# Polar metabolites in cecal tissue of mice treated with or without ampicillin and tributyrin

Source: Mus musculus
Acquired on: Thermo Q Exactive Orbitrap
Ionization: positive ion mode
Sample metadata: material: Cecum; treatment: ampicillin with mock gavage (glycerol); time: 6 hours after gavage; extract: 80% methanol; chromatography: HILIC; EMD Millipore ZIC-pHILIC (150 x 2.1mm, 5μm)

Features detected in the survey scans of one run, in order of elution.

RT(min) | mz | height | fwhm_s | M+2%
9.68 | 152.070 | 5.7e4 | 21 | -
9.68 | 90.066 | 4.7e4 | 8 | -
9.68 | 237.123 | 4.7e4 | 13 | -
9.68 | 502.160 | 2.4e5 | 50 | -
9.71 | 166.079 | 1.7e5 | 17 | -
9.71 | 199.063 | 1.2e5 | 23 | -
9.71 | 178.123 | 1.2e5 | 52 | -
9.71 | 192.050 | 7.6e4 | 23 | -
9.71 | 156.102 | 5.9e4 | 15 | -
9.74 | 152.057 | 4.3e5 | 17 | -
9.74 | 69.070 | 3.8e5 | 8 | -
9.74 | 182.060 | 2.1e5 | 21 | -
9.74 | 309.042 | 1.6e5 | 23 | -
9.74 | 99.055 | 1.6e5 | 96 | -
9.74 | 114.055 | 1.2e5 | 21 | -
9.74 | 332.096 | 1.2e5 | 21 | -
9.74 | 407.199 | 1.0e5 | 13 | -
9.74 | 109.101 | 7.0e4 | 52 | -
9.74 | 87.093 | 6.6e4 | 8 | -
9.74 | 187.144 | 5.8e4 | 10 | -
9.77 | 100.050 | 3.0e5 | 17 | -
9.77 | 214.099 | 1.3e5 | 98 | -
9.77 | 140.125 | 9.7e4 | 10 | -
9.77 | 80.049 | 8.1e4 | 17 | -
9.77 | 343.189 | 6.7e4 | 19 | -
9.77 | 89.071 | 5.9e4 | 23 | -
9.77 | 238.074 | 4.8e4 | 13 | -
9.81 | 176.128 | 6.1e5 | 19 | -
9.81 | 178.053 | 3.4e5 | 19 | -
9.81 | 83.060 | 3.4e5 | 80 | -
9.81 | 289.139 | 2.8e5 | 17 | -
9.81 | 174.124 | 1.8e5 | 13 | -
9.81 | 209.092 | 1.8e5 | 15 | -
9.81 | 142.086 | 1.6e5 | 31 | -
9.81 | 303.155 | 1.6e5 | 13 | -
9.81 | 171.076 | 1.5e5 | 25 | -
9.81 | 74.087 | 1.2e5 | 17 | -
9.81 | 111.055 | 1.1e5 | 94 | -
9.81 | 151.096 | 1.1e5 | 98 | -
9.81 | 134.118 | 1.0e5 | 19 | -
9.81 | 87.093 | 9.3e4 | 6 | -
9.81 | 132.052 | 7.0e4 | 13 | -
9.81 | 156.065 | 6.9e4 | 40 | -
9.81 | 91.113 | 6.2e4 | 8 | -
9.81 | 137.112 | 6.2e4 | 15 | -
9.81 | 174.076 | 5.4e4 | 15 | -
9.81 | 618.306 | 8.3e4 | 40 | 6
9.84 | 104.107 | 4.2e5 | 11 | -
9.84 | 133.099 | 2.8e5 | 17 | -
9.84 | 91.107 | 2.6e5 | 15 | -
9.84 | 258.108 | 2.4e5 | 19 | -
9.84 | 144.102 | 2.4e5 | 19 | -
9.84 | 180.145 | 2.0e5 | 17 | -
9.84 | 138.122 | 1.6e5 | 17 | -
9.84 | 126.066 | 1.6e5 | 21 | -
9.84 | 74.060 | 1.4e5 | 38 | -
9.84 | 377.251 | 9.2e4 | 17 | -
9.84 | 432.100 | 8.3e4 | 15 | -
9.84 | 156.102 | 7.8e4 | 40 | -
9.84 | 115.075 | 5.2e4 | 15 | -
9.87 | 72.977 | 4.3e5 | 10 | -
9.87 | 141.123 | 1.6e5 | 17 | -
9.87 | 107.967 | 1.2e5 | 25 | -
9.87 | 189.087 | 8.6e4 | 23 | -
9.87 | 278.211 | 7.0e4 | 23 | -
9.87 | 213.094 | 7.0e4 | 29 | -
9.87 | 215.094 | 5.6e4 | 34 | -
9.87 | 311.121 | 5.6e4 | 10 | -
9.88 | 535.109 | 6.6e4 | 21 | 6
9.90 | 353.191 | 2.3e5 | 13 | -
9.90 | 170.081 | 1.6e5 | 19 | -
9.90 | 360.209 | 9.5e4 | 13 | -
9.90 | 140.125 | 8.4e4 | 11 | -
9.90 | 131.162 | 8.0e4 | 27 | -
9.90 | 227.102 | 5.9e4 | 10 | -
9.90 | 255.145 | 5.5e4 | 15 | -
9.90 | 228.123 | 5.5e4 | 31 | -
9.90 | 147.076 | 5.3e4 | 8 | -
9.93 | 123.055 | 6.0e5 | 75 | -
9.93 | 431.097 | 3.9e5 | 15 | -
9.93 | 72.977 | 3.1e5 | 11 | -
9.93 | 328.139 | 1.8e5 | 23 | -
9.93 | 138.091 | 1.6e5 | 15 | -
9.93 | 194.102 | 1.4e5 | 15 | -
9.93 | 203.139 | 1.2e5 | 25 | -
9.93 | 242.158 | 5.6e4 | 34 | -
9.93 | 248.094 | 5.5e4 | 25 | -
9.94 | 438.239 | 5.2e4 | 25 | -
9.94 | 753.907 | 4.5e4 | 32 | -
9.96 | 174.112 | 2.7e5 | 25 | -
9.96 | 191.164 | 1.4e5 | 69 | -
9.96 | 159.076 | 1.1e5 | 17 | -
9.96 | 101.060 | 8.5e4 | 15 | -
9.96 | 176.092 | 8.0e4 | 15 | -
9.96 | 297.144 | 7.5e4 | 38 | -
9.96 | 156.077 | 5.3e4 | 40 | -
9.96 | 105.067 | 4.8e4 | 31 | -
9.96 | 149.117 | 4.6e4 | 25 | -
10.00 | 130.061 | 3.1e5 | 15 | -
10.00 | 180.032 | 1.3e5 | 21 | -
10.00 | 167.090 | 6.6e4 | 11 | -
10.00 | 111.092 | 5.8e4 | 61 | -
10.00 | 102.111 | 4.7e4 | 13 | -
10.03 | 114.055 | 5.7e5 | 11 | -
10.03 | 116.107 | 1.9e5 | 17 | -
10.03 | 697.276 | 7.5e4 | 36 | -
10.03 | 675.294 | 6.9e4 | 32 | 11
10.03 | 487.192 | 6.5e4 | 17 | -
10.06 | 158.154 | 4.8e5 | 27 | -
10.06 | 130.050 | 4.8e5 | 15 | -
10.06 | 104.107 | 4.6e5 | 8 | -
10.06 | 84.044 | 2.4e5 | 19 | -
10.06 | 208.064 | 2.0e5 | 21 | -
10.06 | 145.049 | 1.2e5 | 13 | -
10.06 | 168.090 | 1.2e5 | 17 | -
10.06 | 246.108 | 1.0e5 | 13 | -
10.06 | 172.181 | 8.0e4 | 31 | -
10.06 | 142.123 | 6.1e4 | 73 | -
10.09 | 150.112 | 5.3e5 | 17 | -
10.09 | 246.095 | 2.3e5 | 19 | -
10.09 | 144.065 | 2.1e5 | 27 | -
10.09 | 120.065 | 2.0e5 | 36 | -
10.09 | 325.160 | 1.5e5 | 34 | -
10.09 | 240.142 | 1.2e5 | 90 | -
10.09 | 262.069 | 1.1e5 | 17 | -
10.09 | 126.055 | 1.0e5 | 23 | -
10.09 | 308.091 | 1.0e5 | 34 | -
10.09 | 98.060 | 9.9e4 | 27 | -
10.09 | 290.134 | 7.6e4 | 19 | -
10.09 | 342.202 | 7.2e4 | 27 | -
10.09 | 62.060 | 6.0e4 | 23 | -
10.09 | 233.113 | 5.8e4 | 17 | -
10.09 | 205.118 | 5.3e4 | 19 | -
10.09 | 252.109 | 4.5e4 | 23 | -
10.10 | 464.206 | 5.6e5 | 38 | -
10.10 | 486.188 | 3.1e5 | 38 | -
10.12 | 162.112 | 4.4e5 | 19 | -
10.12 | 155.118 | 1.5e5 | 21 | -
10.12 | 193.097 | 1.1e5 | 23 | -
10.12 | 112.075 | 6.0e4 | 38 | -
10.16 | 113.107 | 3.5e5 | 19 | -
10.16 | 160.133 | 2.4e5 | 13 | -
10.16 | 185.128 | 6.3e4 | 31 | -
10.16 | 127.050 | 5.6e4 | 21 | -
10.16 | 186.087 | 5.3e4 | 21 | -
10.19 | 132.065 | 5.6e5 | 21 | -
10.19 | 245.160 | 1.2e5 | 21 | -
10.19 | 88.050 | 7.7e4 | 38 | -
10.19 | 87.063 | 6.9e4 | 88 | -
10.22 | 236.149 | 3.0e5 | 17 | -
10.22 | 60.044 | 2.5e5 | 52 | -
10.22 | 148.043 | 2.4e5 | 10 | -
10.22 | 217.118 | 4.5e4 | 34 | -
10.25 | 188.128 | 6.2e5 | 21 | -
10.25 | 205.101 | 5.4e5 | 13 | -
10.25 | 209.108 | 3.6e5 | 17 | -
10.25 | 104.107 | 2.7e5 | 10 | -
10.25 | 322.143 | 1.6e5 | 15 | -
10.25 | 74.060 | 1.5e5 | 63 | -
10.25 | 152.050 | 1.1e5 | 15 | -
10.25 | 72.044 | 5.0e4 | 27 | -
10.25 | 141.091 | 4.8e4 | 25 | -
10.25 | 105.067 | 4.6e4 | 8 | -
10.26 | 570.233 | 2.9e5 | 29 | 5
10.28 | 204.134 | 4.4e5 | 19 | -
10.28 | 129.102 | 3.6e5 | 19 | -
10.28 | 276.144 | 1.5e5 | 32 | -
10.28 | 152.070 | 1.1e5 | 8 | -
10.28 | 297.084 | 5.5e4 | 32 | -
10.28 | 201.087 | 5.2e4 | 15 | -
10.28 | 113.047 | 5.1e4 | 13 | -
10.28 | 110.060 | 4.7e4 | 59 | -
10.28 | 245.090 | 4.7e4 | 8 | -
10.29 | 455.181 | 3.3e5 | 17 | -
10.29 | 509.160 | 1.6e5 | 13 | 4
10.29 | 465.210 | 1.2e5 | 38 | -
10.31 | 283.052 | 6.1e4 | 19 | -
10.31 | 178.107 | 4.6e4 | 34 | -
10.31 | 284.047 | 4.5e4 | 17 | -
10.32 | 471.137 | 6.6e4 | 23 | -
10.35 | 131.081 | 4.8e4 | 21 | -
10.35 | 477.163 | 2.1e5 | 17 | 2
10.38 | 282.049 | 6.2e5 | 17 | -
10.38 | 295.158 | 1.7e5 | 29 | -
10.38 | 315.158 | 1.6e5 | 56 | -
10.38 | 61.010 | 1.5e5 | 8 | -
10.38 | 219.134 | 1.0e5 | 13 | -
10.38 | 158.165 | 8.6e4 | 36 | -
10.38 | 105.067 | 7.4e4 | 11 | -
10.38 | 261.121 | 6.3e4 | 34 | -
10.38 | 316.137 | 6.0e4 | 15 | -
10.38 | 115.050 | 4.8e4 | 69 | -
10.38 | 154.061 | 4.7e4 | 19 | -
10.38 | 451.230 | 5.3e4 | 23 | -
10.41 | 56.050 | 4.0e5 | 10 | -
10.41 | 122.081 | 1.4e5 | 84 | -
10.41 | 130.123 | 8.1e4 | 56 | -
10.41 | 127.015 | 7.0e4 | 17 | -
10.41 | 128.107 | 5.7e4 | 48 | -
10.41 | 216.159 | 5.2e4 | 21 | -
10.41 | 139.050 | 5.2e4 | 34 | -
10.41 | 154.097 | 4.9e4 | 10 | -
10.41 | 229.118 | 4.6e4 | 34 | -
10.41 | 265.112 | 4.5e4 | 42 | -
10.44 | 201.052 | 3.9e5 | 19 | -
10.44 | 261.056 | 5.7e4 | 23 | -
10.44 | 147.113 | 5.1e4 | 40 | -
10.47 | 72.977 | 3.3e5 | 34 | -
10.47 | 151.058 | 3.1e5 | 15 | -
10.47 | 104.107 | 2.9e5 | 13 | -
10.47 | 61.011 | 2.7e5 | 15 | -
10.47 | 245.149 | 1.5e5 | 25 | -
10.47 | 153.057 | 1.1e5 | 17 | -
10.47 | 158.076 | 1.1e5 | 17 | -
10.47 | 209.069 | 1.1e5 | 46 | -
10.47 | 84.055 | 8.1e4 | 90 | -
10.47 | 245.082 | 8.1e4 | 23 | -
10.47 | 240.171 | 5.5e4 | 33 | -
10.47 | 115.086 | 5.3e4 | 38 | -
10.47 | 87.044 | 4.5e4 | 11 | -
10.51 | 102.055 | 5.3e5 | 19 | -
10.51 | 166.107 | 3.8e5 | 19 | -
10.51 | 174.039 | 3.0e5 | 17 | -
10.51 | 60.057 | 2.5e5 | 15 | -
10.51 | 107.065 | 2.4e5 | 17 | -
10.51 | 135.044 | 2.0e5 | 19 | -
10.51 | 63.017 | 1.5e5 | 17 | -
10.51 | 151.055 | 1.5e5 | 17 | -
10.51 | 87.026 | 1.1e5 | 15 | -
10.51 | 102.066 | 8.6e4 | 36 | -
10.51 | 253.122 | 6.7e4 | 13 | -
10.51 | 277.095 | 6.6e4 | 36 | -
10.51 | 157.065 | 6.5e4 | 15 | -
10.51 | 134.031 | 6.1e4 | 11 | -
10.51 | 371.148 | 5.8e4 | 10 | -
10.51 | 187.108 | 5.3e4 | 38 | -
10.51 | 132.081 | 5.2e4 | 17 | -
10.51 | 105.052 | 5.1e4 | 10 | -
10.51 | 206.095 | 4.8e4 | 10 | -
10.51 | 161.128 | 4.7e4 | 31 | -
10.54 | 260.053 | 5.9e5 | 27 | -
10.54 | 190.012 | 5.7e5 | 17 | 9
10.54 | 56.050 | 5.3e5 | 13 | -
10.54 | 152.071 | 3.9e5 | 19 | -
10.54 | 243.053 | 3.5e5 | 17 | -
10.54 | 186.076 | 3.1e5 | 54 | -
10.54 | 72.978 | 2.7e5 | 10 | -
10.54 | 157.071 | 2.2e5 | 17 | -
10.54 | 147.076 | 1.8e5 | 19 | -
10.54 | 155.075 | 1.6e5 | 17 | -
10.54 | 227.079 | 1.5e5 | 11 | -
10.54 | 89.079 | 1.2e5 | 96 | -
10.54 | 157.078 | 1.0e5 | 13 | -
10.54 | 111.059 | 9.9e4 | 17 | -
10.54 | 213.094 | 9.7e4 | 35 | -
10.54 | 223.034 | 9.3e4 | 19 | -
10.54 | 226.180 | 9.2e4 | 92 | -
10.54 | 108.060 | 8.6e4 | 19 | -
10.54 | 159.092 | 8.5e4 | 17 | -
10.54 | 280.139 | 8.3e4 | 25 | -
10.54 | 416.184 | 8.1e4 | 17 | -
10.54 | 267.059 | 7.7e4 | 17 | -
10.54 | 417.245 | 7.3e4 | 15 | -
10.54 | 361.146 | 6.7e4 | 19 | -
10.54 | 91.040 | 6.2e4 | 11 | -
10.54 | 262.051 | 5.6e4 | 17 | -
10.54 | 130.065 | 4.7e4 | 15 | -
10.54 | 193.094 | 4.6e4 | 13 | -
10.54 | 455.167 | 7.4e4 | 29 | -
10.57 | 194.117 | 4.6e5 | 33 | -
10.57 | 188.054 | 2.3e5 | 15 | -
10.57 | 126.055 | 2.0e5 | 33 | -
10.57 | 204.028 | 1.4e5 | 15 | -
10.57 | 124.039 | 1.0e5 | 96 | -
10.57 | 127.086 | 9.2e4 | 75 | -
10.57 | 129.066 | 9.2e4 | 69 | -
10.57 | 249.061 | 8.8e4 | 15 | -
10.57 | 201.039 | 7.7e4 | 15 | -
10.57 | 265.143 | 6.9e4 | 15 | -
10.57 | 191.085 | 5.8e4 | 19 | -
10.57 | 173.136 | 5.2e4 | 36 | -
10.57 | 122.071 | 5.0e4 | 52 | -
10.57 | 200.036 | 4.8e4 | 17 | -
10.60 | 201.087 | 7.0e4 | 17 | -
10.60 | 215.094 | 6.6e4 | 38 | -
10.60 | 196.097 | 6.6e4 | 13 | -
10.60 | 322.187 | 6.1e4 | 12 | -
10.60 | 230.186 | 5.9e4 | 13 | -
10.60 | 214.127 | 5.3e4 | 21 | -
10.61 | 467.189 | 1.3e5 | 21 | 6
10.61 | 678.277 | 1.2e5 | 21 | 8
10.61 | 483.163 | 1.1e5 | 19 | 7
10.63 | 246.095 | 1.2e5 | 17 | -
10.63 | 256.165 | 6.9e4 | 25 | -
10.63 | 194.022 | 6.8e4 | 23 | -
10.63 | 265.035 | 5.6e4 | 15 | -
10.63 | 110.071 | 4.6e4 | 21 | -
10.63 | 230.158 | 4.5e4 | 23 | -
10.67 | 175.023 | 1.1e5 | 17 | -
10.67 | 257.074 | 1.0e5 | 17 | -
10.67 | 232.040 | 9.2e4 | 37 | -
10.67 | 216.066 | 7.2e4 | 46 | -
10.67 | 106.050 | 5.8e4 | 17 | -
10.67 | 214.064 | 4.9e4 | 15 | -
10.67 | 173.092 | 4.6e4 | 17 | -
10.67 | 124.059 | 4.5e4 | 17 | -
10.70 | 134.081 | 4.4e5 | 38 | -
10.70 | 213.123 | 2.9e5 | 56 | -
10.70 | 154.134 | 1.9e5 | 17 | -
10.70 | 273.048 | 1.8e5 | 17 | -
10.70 | 148.060 | 1.7e5 | 19 | -
10.70 | 95.060 | 1.4e5 | 94 | -
10.70 | 176.128 | 1.3e5 | 23 | -
10.70 | 153.041 | 1.1e5 | 15 | -
10.70 | 144.048 | 1.0e5 | 75 | -
10.70 | 219.097 | 1.0e5 | 17 | -
10.70 | 103.050 | 9.8e4 | 14 | -
10.70 | 244.111 | 9.1e4 | 17 | -
10.70 | 277.199 | 8.9e4 | 88 | -
10.70 | 212.979 | 7.8e4 | 15 | -
10.70 | 278.223 | 5.8e4 | 48 | -
10.70 | 168.149 | 5.1e4 | 25 | -
10.70 | 138.091 | 4.9e4 | 15 | -
10.70 | 187.133 | 4.8e4 | 31 | -
10.70 | 212.187 | 4.5e4 | 25 | -
10.70 | 631.123 | 1.4e5 | 12 | 6
10.70 | 462.234 | 4.7e4 | 23 | -
10.73 | 84.081 | 6.1e5 | 15 | -
10.73 | 220.106 | 1.9e5 | 17 | -
10.73 | 125.071 | 1.4e5 | 94 | -
10.73 | 103.086 | 1.4e5 | 100 | -
10.73 | 341.174 | 1.3e5 | 14 | -
10.73 | 168.065 | 1.3e5 | 48 | -
10.73 | 74.024 | 1.1e5 | 29 | -
10.73 | 190.996 | 1.0e5 | 19 | -
10.73 | 144.150 | 9.9e4 | 17 | -
10.73 | 149.100 | 7.9e4 | 19 | -
10.73 | 188.103 | 7.2e4 | 19 | -
10.73 | 242.102 | 7.0e4 | 15 | -
10.73 | 197.005 | 6.9e4 | 14 | -
10.73 | 120.102 | 6.5e4 | 23 | -
10.73 | 176.113 | 4.5e4 | 15 | -
10.76 | 143.081 | 1.2e5 | 37 | -
10.76 | 303.071 | 6.9e4 | 15 | -
10.76 | 174.076 | 6.6e4 | 15 | -
10.76 | 144.113 | 4.7e4 | 12 | -
10.79 | 227.086 | 6.4e4 | 15 | -
10.79 | 132.090 | 5.6e4 | 14 | -
10.79 | 106.075 | 5.4e4 | 10 | -
10.79 | 169.133 | 4.5e4 | 25 | -
10.83 | 276.126 | 3.2e5 | 17 | -
10.83 | 160.108 | 2.1e5 | 12 | -
10.83 | 237.112 | 1.9e5 | 17 | -
10.83 | 280.133 | 1.7e5 | 17 | -
10.83 | 171.149 | 9.1e4 | 92 | -
10.83 | 89.071 | 8.0e4 | 63 | -
10.83 | 265.154 | 7.2e4 | 15 | -
10.83 | 342.202 | 4.5e4 | 21 | -
10.83 | 473.218 | 2.2e5 | 25 | 4
10.86 | 164.037 | 2.9e5 | 14 | -
10.86 | 146.980 | 2.4e5 | 96 | -
10.86 | 146.027 | 1.1e5 | 14 | -
10.86 | 145.097 | 1.0e5 | 19 | -
10.86 | 78.956 | 8.3e4 | 25 | -
10.86 | 144.927 | 7.2e4 | 14 | -
10.86 | 192.123 | 7.0e4 | 14 | -
10.86 | 150.034 | 6.1e4 | 12 | -
10.86 | 243.060 | 5.8e4 | 14 | -
10.86 | 128.953 | 5.7e4 | 12 | -
10.86 | 278.065 | 4.8e4 | 10 | -
10.86 | 117.066 | 4.6e4 | 25 | -
10.86 | 262.091 | 4.6e4 | 8 | -
10.89 | 168.045 | 1.6e5 | 12 | -
10.89 | 175.058 | 1.6e5 | 12 | -
10.89 | 215.139 | 1.1e5 | 21 | -
10.89 | 117.102 | 9.9e4 | 73 | -
10.89 | 105.067 | 6.4e4 | 8 | -
10.89 | 131.118 | 4.7e4 | 35 | -
10.92 | 142.134 | 1.3e5 | 12 | -
10.92 | 312.111 | 1.1e5 | 10 | -
10.92 | 176.092 | 6.6e4 | 12 | -
10.93 | 526.207 | 1.7e5 | 15 | -
10.96 | 131.081 | 2.7e5 | 8 | -
10.96 | 159.113 | 1.9e5 | 8 | -
10.96 | 94.065 | 1.6e5 | 8 | -
10.96 | 330.060 | 9.1e4 | 10 | -
10.96 | 445.165 | 1.9e5 | 46 | -
10.99 | 327.158 | 4.7e5 | 19 | -
10.99 | 157.097 | 4.3e5 | 21 | -
10.99 | 126.091 | 2.9e5 | 8 | -
10.99 | 461.139 | 1.3e5 | 40 | -
11.02 | 121.087 | 2.7e5 | 10 | -
11.02 | 271.140 | 2.3e5 | 10 | -
11.08 | 73.084 | 2.9e5 | 19 | -
11.12 | 221.186 | 2.7e5 | 10 | -
11.15 | 104.078 | 4.7e5 | 8 | -
11.15 | 104.245 | 4.2e5 | 8 | -
11.15 | 150.058 | 2.9e5 | 10 | -
11.24 | 61.078 | 5.5e5 | 10 | -
11.24 | 231.170 | 1.8e5 | 10 | -
